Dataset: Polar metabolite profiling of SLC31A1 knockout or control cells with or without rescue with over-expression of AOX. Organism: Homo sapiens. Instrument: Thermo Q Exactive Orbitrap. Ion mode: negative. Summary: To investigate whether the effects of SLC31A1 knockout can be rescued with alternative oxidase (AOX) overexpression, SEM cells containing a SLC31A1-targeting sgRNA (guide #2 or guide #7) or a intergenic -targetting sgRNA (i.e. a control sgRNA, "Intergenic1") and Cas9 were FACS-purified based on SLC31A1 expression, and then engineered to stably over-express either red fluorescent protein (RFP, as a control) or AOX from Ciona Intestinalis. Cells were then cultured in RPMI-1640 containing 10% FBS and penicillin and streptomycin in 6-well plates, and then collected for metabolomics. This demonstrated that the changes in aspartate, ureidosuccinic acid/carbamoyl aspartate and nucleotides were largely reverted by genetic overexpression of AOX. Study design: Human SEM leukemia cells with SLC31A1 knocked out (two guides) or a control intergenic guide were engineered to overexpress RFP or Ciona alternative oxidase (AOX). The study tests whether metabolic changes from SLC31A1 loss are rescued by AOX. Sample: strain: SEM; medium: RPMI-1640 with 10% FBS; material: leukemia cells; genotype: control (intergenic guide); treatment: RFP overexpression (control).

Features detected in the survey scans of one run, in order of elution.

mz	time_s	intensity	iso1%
475.054	463	7.4e4	-
425.094	465	2.4e5	-
160.992	465	2.2e5	-
335.022	465	1.3e5	-
185.987	465	1.1e5	-
337.078	465	9.2e4	-
283.067	466	2.4e5	-
373.063	466	2.2e5	-
441.089	466	1.7e5	-
447.077	466	1.5e5	-
247.063	466	1.2e5	-
156.001	466	1.2e5	-
127.021	466	1.1e5	-
146.018	466	8.4e4	-
170.010	466	8.1e4	-
250.065	466	7.8e4	-
321.064	466	6.9e4	-
397.063	468	7.4e4	-
366.073	468	5.3e5	-
162.967	468	3.4e5	-
459.100	468	1.5e5	12
365.073	468	1.5e5	-
354.069	468	1.2e5	-
128.983	468	1.1e5	-
277.145	468	8.7e4	-
357.058	468	8.4e4	-
398.978	468	7.7e4	-
220.984	469	2.1e5	-
335.001	469	1.7e5	-
335.086	469	1.6e5	-
335.077	469	1.3e5	-
163.017	469	1.1e6	-
368.073	469	2.7e5	-
365.014	469	2.4e5	-
311.062	469	2.2e5	-
267.072	469	1.9e5	-
175.014	469	1.2e5	-
431.031	469	8.1e4	-
313.034	469	7.5e4	-
275.022	469	7.2e4	-
